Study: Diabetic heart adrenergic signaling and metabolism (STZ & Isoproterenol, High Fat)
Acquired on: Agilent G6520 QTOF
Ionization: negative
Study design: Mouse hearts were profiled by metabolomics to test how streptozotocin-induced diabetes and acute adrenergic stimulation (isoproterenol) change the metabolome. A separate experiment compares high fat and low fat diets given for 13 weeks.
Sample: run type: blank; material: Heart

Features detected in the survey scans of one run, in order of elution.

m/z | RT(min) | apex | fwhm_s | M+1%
285.208 | 2.17 | 4.3e3 | 15 | 27
256.047 | 2.17 | 3.3e3 | 15 | -
108.989 | 2.17 | 2.4e3 | 24 | -
281.036 | 2.19 | 5.0e3 | 14 | 14
197.058 | 2.19 | 4.3e3 | 19 | -
421.126 | 2.19 | 3.8e3 | 11 | 27
619.562 | 2.19 | 3.6e3 | 9 | -
837.607 | 2.19 | 2.7e3 | 13 | 49
700.545 | 2.19 | 2.4e3 | 7 | -
905.562 | 2.19 | 2.0e3 | 6 | 54
771.599 | 2.19 | 1.7e3 | 11 | -
393.255 | 2.19 | 1.6e3 | 6 | -
779.549 | 2.19 | 1.6e3 | 14 | -
835.615 | 2.20 | 4.7e3 | 13 | -
1013.744 | 2.20 | 3.6e3 | 13 | 57
802.549 | 2.20 | 3.4e3 | 9 | -
780.545 | 2.20 | 2.5e3 | 14 | -
402.300 | 2.20 | 2.4e3 | 6 | 38
792.528 | 2.20 | 2.2e3 | 22 | -
1039.758 | 2.20 | 2.2e3 | 12 | 79
1009.716 | 2.20 | 2.0e3 | 12 | -
804.556 | 2.20 | 1.9e3 | 9 | -
509.340 | 2.20 | 1.6e3 | 9 | -
1037.745 | 2.20 | 1.5e3 | 11 | -
834.563 | 2.20 | 1.5e3 | 12 | -
830.563 | 2.20 | 1.5e3 | 12 | 65
797.578 | 2.20 | 1.4e3 | 7 | -
768.526 | 2.20 | 1.4e3 | 21 | -
872.570 | 2.22 | 3.7e3 | 12 | 61
603.454 | 2.22 | 2.9e3 | 10 | 44
836.599 | 2.22 | 2.9e3 | 8 | -
642.544 | 2.22 | 2.9e3 | 16 | -
687.575 | 2.22 | 2.5e3 | 5 | -
808.556 | 2.22 | 2.0e3 | 12 | 52
589.295 | 2.22 | 1.9e3 | 8 | -
1011.727 | 2.22 | 1.6e3 | 12 | 68
293.044 | 2.22 | 1.4e3 | 19 | -
674.560 | 2.24 | 4.2e3 | 14 | -
587.299 | 2.24 | 3.1e3 | 13 | -
711.544 | 2.24 | 2.5e3 | 12 | -
675.550 | 2.24 | 1.6e3 | 9 | -
676.548 | 2.24 | 1.6e3 | 12 | -
825.587 | 2.24 | 1.5e3 | 12 | -
643.538 | 2.24 | 1.5e3 | 14 | -
807.561 | 2.24 | 1.4e3 | 11 | -
702.570 | 2.25 | 1.8e3 | 13 | -
1010.718 | 2.25 | 1.3e3 | 12 | -
700.554 | 2.27 | 2.3e3 | 6 | -
731.512 | 2.29 | 5.2e3 | 11 | 55
278.163 | 2.29 | 2.8e3 | 9 | -
633.478 | 2.29 | 2.1e3 | 10 | -
588.284 | 2.29 | 1.8e3 | 4 | -
713.551 | 2.29 | 1.6e3 | 11 | -
283.041 | 2.29 | 1.6e3 | 8 | -
711.917 | 2.29 | 1.5e3 | 23 | -
690.565 | 2.29 | 1.4e3 | 11 | -
712.553 | 2.29 | 1.3e3 | 11 | -
201.025 | 2.30 | 4.5e3 | 14 | -
627.455 | 2.30 | 4.0e3 | 7 | -
660.534 | 2.30 | 2.6e3 | 9 | -
753.534 | 2.30 | 2.3e3 | 14 | -
754.540 | 2.30 | 2.0e3 | 13 | -
1159.956 | 2.30 | 1.6e3 | 18 | -
701.539 | 2.30 | 1.5e3 | 9 | -
781.547 | 2.30 | 1.4e3 | 18 | -
134.886 | 2.32 | 5.5e3 | 14 | -
709.917 | 2.32 | 4.4e3 | 17 | -
983.962 | 2.32 | 3.5e3 | 16 | 22
687.569 | 2.32 | 3.2e3 | 8 | -
688.573 | 2.32 | 2.8e3 | 13 | -
806.558 | 2.32 | 2.6e3 | 12 | -
757.528 | 2.32 | 2.2e3 | 11 | -
708.511 | 2.32 | 2.1e3 | 12 | -
991.919 | 2.32 | 1.9e3 | 15 | -
752.539 | 2.32 | 1.9e3 | 22 | -
515.134 | 2.32 | 1.5e3 | 11 | -
395.079 | 2.32 | 1.5e3 | 9 | 35
653.470 | 2.34 | 5.4e3 | 6 | -
116.921 | 2.34 | 4.5e3 | 12 | 17
635.187 | 2.34 | 3.4e3 | 13 | 48
136.884 | 2.34 | 2.2e3 | 13 | -
751.541 | 2.34 | 2.1e3 | 22 | -
174.046 | 2.34 | 2.0e3 | 10 | -
755.530 | 2.34 | 1.6e3 | 12 | -
698.564 | 2.34 | 1.6e3 | 7 | -
501.081 | 2.34 | 1.4e3 | 5 | -
211.071 | 2.35 | 5.8e3 | 14 | -
367.228 | 2.35 | 3.5e3 | 6 | -
841.938 | 2.35 | 2.9e3 | 20 | -
93.028 | 2.35 | 2.7e3 | 11 | -
699.499 | 2.35 | 2.4e3 | 11 | -
502.255 | 2.37 | 3.8e3 | 12 | -
519.094 | 2.37 | 2.5e3 | 7 | -
593.348 | 2.37 | 2.3e3 | 6 | 89
731.951 | 2.37 | 1.6e3 | 4 | -
331.251 | 2.39 | 3.4e3 | 7 | -
514.287 | 2.39 | 3.2e3 | 7 | -
295.944 | 2.39 | 2.0e3 | 4 | -
1023.589 | 2.39 | 1.6e3 | 7 | 52
592.333 | 2.39 | 1.5e3 | 9 | -
1121.641 | 2.40 | 3.2e3 | 5 | 52
966.550 | 2.40 | 3.1e3 | 7 | 52
151.045 | 2.40 | 3.0e3 | 8 | -
391.269 | 2.40 | 2.2e3 | 8 | -
484.239 | 2.40 | 2.1e3 | 6 | -
978.555 | 2.40 | 2.1e3 | 6 | -
431.202 | 2.40 | 1.7e3 | 6 | -
520.319 | 2.42 | 6.1e3 | 10 | 34
576.306 | 2.42 | 6.0e3 | 6 | 41
529.286 | 2.42 | 5.5e3 | 9 | -
954.550 | 2.42 | 5.4e3 | 9 | 53
607.350 | 2.42 | 4.7e3 | 9 | -
564.330 | 2.42 | 3.4e3 | 8 | 47
630.344 | 2.42 | 3.3e3 | 5 | 42
574.293 | 2.42 | 3.1e3 | 6 | -
483.233 | 2.42 | 2.5e3 | 7 | -
968.565 | 2.42 | 2.5e3 | 6 | 52
519.296 | 2.42 | 2.5e3 | 6 | -
488.260 | 2.42 | 2.0e3 | 7 | -
980.567 | 2.42 | 1.8e3 | 7 | -
1126.666 | 2.42 | 1.6e3 | 7 | 87
393.225 | 2.42 | 1.4e3 | 10 | -
802.548 | 2.44 | 3.9e3 | 23 | 56
776.538 | 2.44 | 3.5e3 | 13 | 55
1047.622 | 2.44 | 3.1e3 | 8 | 51
242.068 | 2.44 | 2.9e3 | 9 | -
503.276 | 2.44 | 2.3e3 | 7 | -
490.281 | 2.44 | 2.2e3 | 11 | -
774.530 | 2.44 | 1.9e3 | 7 | 56
483.292 | 2.44 | 1.9e3 | 5 | -
777.539 | 2.44 | 1.8e3 | 25 | -
545.302 | 2.44 | 1.6e3 | 11 | -
1023.604 | 2.44 | 1.5e3 | 7 | 57
999.604 | 2.44 | 1.4e3 | 8 | -
478.277 | 2.45 | 5.2e3 | 9 | -
407.204 | 2.45 | 4.1e3 | 10 | 33
778.556 | 2.45 | 4.0e3 | 9 | 52
750.531 | 2.45 | 3.6e3 | 8 | 48
970.581 | 2.45 | 3.3e3 | 9 | 45
419.240 | 2.45 | 2.8e3 | 11 | -
449.246 | 2.45 | 2.3e3 | 6 | -
1061.666 | 2.45 | 1.7e3 | 8 | -
788.534 | 2.45 | 1.6e3 | 22 | 53
587.342 | 2.45 | 1.5e3 | 13 | -
168.034 | 2.45 | 1.4e3 | 10 | -
790.518 | 2.45 | 1.4e3 | 10 | 50
124.994 | 2.47 | 5.9e3 | 10 | -
608.366 | 2.47 | 5.2e3 | 8 | 37
975.612 | 2.47 | 4.1e3 | 11 | -
1003.634 | 2.47 | 2.4e3 | 7 | 58
972.596 | 2.47 | 2.2e3 | 11 | 62
78.954 | 2.47 | 2.1e3 | 11 | -
381.188 | 2.47 | 2.0e3 | 12 | -
1064.665 | 2.47 | 1.9e3 | 8 | 64
916.554 | 2.47 | 1.8e3 | 11 | 51
546.297 | 2.47 | 1.7e3 | 15 | -
1029.613 | 2.47 | 1.4e3 | 10 | -
674.366 | 2.49 | 3.9e3 | 8 | 45
452.261 | 2.49 | 3.5e3 | 10 | -
451.261 | 2.49 | 2.9e3 | 11 | -
1035.644 | 2.49 | 2.1e3 | 9 | -
902.525 | 2.49 | 1.9e3 | 10 | 53
1091.686 | 2.49 | 1.6e3 | 9 | -
1081.659 | 2.50 | 5.1e3 | 10 | 54
702.393 | 2.50 | 2.0e3 | 8 | -
395.230 | 2.50 | 2.0e3 | 7 | -
890.541 | 2.50 | 1.8e3 | 8 | 53
497.267 | 2.50 | 1.7e3 | 9 | -
974.612 | 2.52 | 3.9e3 | 7 | -
636.332 | 2.52 | 3.0e3 | 12 | -
598.350 | 2.52 | 2.5e3 | 9 | 35
664.360 | 2.52 | 2.0e3 | 10 | -
817.612 | 2.52 | 1.5e3 | 28 | -
618.319 | 2.54 | 4.9e3 | 9 | 39
871.645 | 2.54 | 1.7e3 | 65 | -
870.636 | 2.54 | 1.4e3 | 33 | -
594.359 | 2.55 | 3.4e3 | 11 | 38
485.244 | 2.55 | 2.0e3 | 9 | -
869.644 | 2.55 | 1.9e3 | 32 | -
612.359 | 2.55 | 1.9e3 | 13 | -
445.217 | 2.55 | 1.7e3 | 14 | -
592.326 | 2.55 | 1.4e3 | 12 | -
431.199 | 2.57 | 6.1e3 | 10 | 23
495.205 | 2.57 | 3.3e3 | 7 | -
467.176 | 2.57 | 3.2e3 | 14 | -
425.214 | 2.57 | 2.9e3 | 7 | 21
612.365 | 2.57 | 2.0e3 | 8 | -
122.028 | 2.57 | 1.7e3 | 19 | -
493.192 | 2.59 | 2.8e3 | 11 | -
481.198 | 2.59 | 2.4e3 | 10 | -
616.272 | 2.59 | 2.3e3 | 11 | -
509.215 | 2.59 | 2.1e3 | 8 | -
521.220 | 2.59 | 1.8e3 | 9 | -
199.027 | 2.60 | 3.6e3 | 14 | -
293.044 | 2.60 | 1.5e3 | 12 | -
134.886 | 2.62 | 3.8e3 | 15 | -
448.916 | 2.62 | 1.5e3 | 6 | -
136.883 | 2.62 | 1.5e3 | 13 | -
442.116 | 2.62 | 1.4e3 | 24 | -
588.242 | 2.63 | 2.4e3 | 15 | -
468.222 | 2.63 | 1.9e3 | 11 | -
221.008 | 2.63 | 1.4e3 | 28 | -
186.045 | 2.65 | 2.7e3 | 15 | -
821.588 | 2.65 | 1.9e3 | 27 | 58
283.092 | 2.65 | 1.3e3 | 7 | -
709.415 | 2.65 | 1.3e3 | 6 | -
142.058 | 2.67 | 3.6e3 | 15 | -
845.624 | 2.67 | 3.0e3 | 64 | -
847.613 | 2.67 | 2.2e3 | 74 | 63
819.585 | 2.67 | 2.0e3 | 35 | -
172.949 | 2.67 | 1.8e3 | 68 | -
256.047 | 2.67 | 1.8e3 | 15 | -
201.024 | 2.67 | 1.6e3 | 15 | -
724.532 | 2.67 | 1.5e3 | 41 | -
185.033 | 2.68 | 1.9e3 | 26 | -
303.000 | 2.70 | 1.4e3 | 16 | -
111.012 | 2.73 | 2.8e3 | 36 | -
245.061 | 2.75 | 1.9e3 | 17 | -
820.552 | 2.75 | 1.6e3 | 14 | -
468.952 | 2.77 | 1.4e3 | 5 | -
944.553 | 2.78 | 1.6e3 | 7 | -
461.342 | 2.78 | 1.4e3 | 19 | -
418.956 | 2.80 | 4.0e3 | 6 | -
916.530 | 2.80 | 2.7e3 | 7 | 54
735.435 | 2.80 | 2.2e3 | 21 | -
505.192 | 2.80 | 2.1e3 | 7 | -
537.127 | 2.80 | 1.9e3 | 6 | -
391.269 | 2.80 | 1.6e3 | 18 | -
539.121 | 2.80 | 1.4e3 | 5 | -
705.491 | 2.82 | 2.7e3 | 13 | 41
351.204 | 2.82 | 2.6e3 | 8 | -
443.187 | 2.82 | 1.7e3 | 5 | -
244.054 | 2.82 | 1.4e3 | 29 | -
321.196 | 2.83 | 4.1e3 | 7 | 23
880.538 | 2.83 | 2.7e3 | 26 | 66
395.231 | 2.83 | 2.4e3 | 8 | -
439.254 | 2.83 | 2.1e3 | 5 | -
380.960 | 2.83 | 1.4e3 | 16 | -
113.044 | 2.85 | 2.9e3 | 21 | -
560.382 | 2.85 | 1.6e3 | 11 | 39
337.190 | 2.87 | 4.7e3 | 8 | 27
381.216 | 2.87 | 3.8e3 | 8 | -
707.468 | 2.87 | 3.4e3 | 15 | 46
168.979 | 2.87 | 3.3e3 | 6 | -
681.450 | 2.87 | 1.9e3 | 15 | 49
218.976 | 2.87 | 1.5e3 | 7 | -
582.219 | 2.88 | 3.5e3 | 11 | 32
469.265 | 2.88 | 2.6e3 | 5 | -
327.218 | 2.88 | 1.8e3 | 10 | -
323.174 | 2.90 | 5.2e3 | 6 | -
528.286 | 2.90 | 4.4e3 | 11 | -
367.200 | 2.90 | 4.2e3 | 7 | 26
382.938 | 2.90 | 2.7e3 | 6 | -
411.226 | 2.90 | 2.4e3 | 7 | -
468.283 | 2.90 | 2.1e3 | 7 | -
586.398 | 2.90 | 2.1e3 | 15 | 37
772.519 | 2.90 | 1.9e3 | 17 | 54
523.241 | 2.90 | 1.8e3 | 7 | -
253.070 | 2.92 | 4.7e3 | 6 | -
303.218 | 2.92 | 4.2e3 | 10 | 25
505.311 | 2.92 | 4.0e3 | 8 | -
522.241 | 2.92 | 2.5e3 | 12 | -
491.298 | 2.92 | 2.3e3 | 5 | -
377.220 | 2.92 | 2.2e3 | 6 | 33
455.246 | 2.92 | 1.9e3 | 6 | -
574.193 | 2.92 | 1.3e3 | 6 | -
808.499 | 2.93 | 5.4e3 | 21 | 52
397.208 | 2.93 | 4.5e3 | 7 | -
731.505 | 2.93 | 3.7e3 | 16 | 53
318.971 | 2.93 | 3.4e3 | 4 | -
280.223 | 2.93 | 2.5e3 | 15 | -
360.088 | 2.93 | 2.2e3 | 8 | 27
441.233 | 2.93 | 2.1e3 | 9 | -
735.441 | 2.93 | 2.1e3 | 22 | -
259.051 | 2.93 | 1.9e3 | 4 | -
709.455 | 2.93 | 1.7e3 | 17 | -
485.258 | 2.93 | 1.6e3 | 8 | -
455.249 | 2.93 | 1.5e3 | 10 | -
244.051 | 2.93 | 1.4e3 | 11 | -
1001.535 | 2.95 | 1.7e3 | 9 | 52
529.288 | 2.95 | 1.6e3 | 8 | -
733.488 | 2.95 | 1.5e3 | 19 | -
507.327 | 2.97 | 2.7e3 | 6 | -
977.529 | 2.97 | 2.3e3 | 9 | 65
656.536 | 2.97 | 1.9e3 | 32 | -
594.184 | 2.97 | 1.7e3 | 13 | -
979.542 | 2.97 | 1.6e3 | 11 | -
592.177 | 2.97 | 1.5e3 | 14 | -
971.577 | 2.97 | 1.4e3 | 14 | -
655.533 | 2.97 | 1.3e3 | 24 | -
331.106 | 2.98 | 3.1e3 | 6 | -
151.052 | 2.98 | 1.6e3 | 38 | -
550.191 | 2.98 | 1.5e3 | 13 | -
196.027 | 3.00 | 3.9e3 | 16 | -
431.094 | 3.00 | 3.1e3 | 20 | 21
955.543 | 3.00 | 1.9e3 | 11 | -
820.520 | 3.00 | 1.7e3 | 9 | -
494.226 | 3.00 | 1.7e3 | 8 | -
953.530 | 3.02 | 2.0e3 | 11 | -
957.560 | 3.02 | 1.6e3 | 10 | -
268.971 | 3.03 | 4.7e3 | 6 | -
239.055 | 3.03 | 4.3e3 | 6 | -
301.097 | 3.03 | 3.5e3 | 8 | -
290.047 | 3.03 | 2.6e3 | 11 | -
552.199 | 3.03 | 1.8e3 | 13 | -
141.008 | 3.03 | 1.8e3 | 56 | -
450.257 | 3.05 | 3.9e3 | 11 | 31
180.048 | 3.05 | 1.7e3 | 9 | -
821.572 | 3.05 | 1.5e3 | 9 | -
510.215 | 3.07 | 5.0e3 | 13 | 27
251.120 | 3.07 | 2.1e3 | 6 | -
446.309 | 3.07 | 1.7e3 | 6 | -
158.110 | 3.07 | 1.4e3 | 28 | -
713.449 | 3.08 | 2.8e3 | 41 | -
164.054 | 3.08 | 2.7e3 | 57 | -
712.440 | 3.08 | 1.7e3 | 38 | -
822.536 | 3.08 | 1.5e3 | 5 | -
183.002 | 3.10 | 2.8e3 | 11 | -
540.257 | 3.10 | 2.7e3 | 8 | -
806.504 | 3.10 | 2.6e3 | 12 | 61
539.253 | 3.10 | 2.3e3 | 7 | -
474.340 | 3.10 | 2.2e3 | 8 | 36
762.486 | 3.10 | 1.4e3 | 13 | 59
351.096 | 3.12 | 5.6e3 | 30 | -
491.265 | 3.12 | 4.4e3 | 8 | 37
438.276 | 3.12 | 3.4e3 | 11 | 32
180.051 | 3.12 | 2.0e3 | 11 | -
391.267 | 3.12 | 1.7e3 | 22 | 34
780.499 | 3.12 | 1.5e3 | 14 | 47
856.532 | 3.13 | 4.3e3 | 40 | -
858.539 | 3.13 | 3.4e3 | 40 | -
410.147 | 3.15 | 3.1e3 | 8 | -
390.250 | 3.15 | 2.8e3 | 7 | -
493.279 | 3.15 | 2.0e3 | 4 | -
307.145 | 3.15 | 1.8e3 | 9 | -
522.255 | 3.15 | 1.8e3 | 17 | -
410.215 | 3.17 | 2.4e3 | 11 | -
738.471 | 3.17 | 1.9e3 | 17 | -
283.017 | 3.18 | 3.2e3 | 33 | 19
857.538 | 3.18 | 2.2e3 | 43 | -
737.452 | 3.18 | 1.9e3 | 37 | -
882.554 | 3.18 | 1.9e3 | 37 | 60
388.235 | 3.20 | 5.4e3 | 8 | 24
1150.018 | 3.20 | 2.3e3 | 7 | 42
486.284 | 3.20 | 1.7e3 | 21 | -
558.308 | 3.22 | 3.7e3 | 29 | -
833.509 | 3.22 | 2.2e3 | 25 | -
318.993 | 3.22 | 1.7e3 | 36 | -
369.100 | 3.23 | 3.3e3 | 17 | -
406.121 | 3.23 | 2.7e3 | 6 | 42
796.524 | 3.23 | 1.9e3 | 38 | 57
362.221 | 3.25 | 4.3e3 | 8 | -
436.331 | 3.25 | 1.9e3 | 5 | -
859.541 | 3.25 | 1.6e3 | 29 | -
566.325 | 3.25 | 1.5e3 | 27 | 45
350.099 | 3.25 | 1.5e3 | 29 | -
583.358 | 3.25 | 1.4e3 | 18 | -
739.470 | 3.25 | 1.4e3 | 23 | -
959.941 | 3.25 | 1.4e3 | 73 | -
165.050 | 3.26 | 3.3e3 | 6 | -
711.435 | 3.26 | 3.3e3 | 37 | -
269.235 | 3.26 | 2.8e3 | 8 | -
425.182 | 3.26 | 2.7e3 | 9 | -
315.116 | 3.26 | 1.5e3 | 12 | -
435.334 | 3.28 | 5.2e3 | 10 | -
834.512 | 3.28 | 3.6e3 | 42 | -
843.625 | 3.28 | 1.8e3 | 70 | -
249.010 | 3.28 | 1.5e3 | 9 | -
341.144 | 3.30 | 3.2e3 | 6 | -
269.008 | 3.30 | 2.9e3 | 8 | -
495.262 | 3.30 | 2.3e3 | 12 | -
234.970 | 3.30 | 2.0e3 | 5 | -
515.319 | 3.30 | 1.4e3 | 11 | -
307.014 | 3.30 | 1.3e3 | 5 | -
147.072 | 3.31 | 2.0e3 | 8 | -
547.148 | 3.31 | 1.4e3 | 24 | -
437.346 | 3.33 | 5.8e3 | 13 | -
422.045 | 3.33 | 2.1e3 | 6 | -
149.051 | 3.33 | 2.0e3 | 8 | -
859.553 | 3.33 | 1.8e3 | 8 | -
199.025 | 3.33 | 1.8e3 | 6 | -
417.315 | 3.33 | 1.7e3 | 8 | -
394.317 | 3.33 | 1.5e3 | 8 | -
168.980 | 3.33 | 1.5e3 | 8 | -
295.223 | 3.33 | 1.4e3 | 8 | -
223.070 | 3.35 | 6.0e3 | 11 | -
357.265 | 3.35 | 5.2e3 | 9 | 27
423.170 | 3.35 | 3.4e3 | 6 | 28
176.943 | 3.35 | 2.2e3 | 6 | -
381.320 | 3.35 | 1.8e3 | 14 | -
595.362 | 3.35 | 1.8e3 | 10 | -
555.135 | 3.35 | 1.7e3 | 26 | -
392.295 | 3.35 | 1.6e3 | 10 | -
224.924 | 3.35 | 1.4e3 | 5 | -
818.551 | 3.35 | 1.4e3 | 53 | -
431.333 | 3.36 | 2.5e3 | 15 | -
170.070 | 3.36 | 2.1e3 | 28 | -
449.343 | 3.36 | 1.8e3 | 19 | 40
714.474 | 3.36 | 1.6e3 | 11 | 55
1133.982 | 3.36 | 1.4e3 | 7 | -
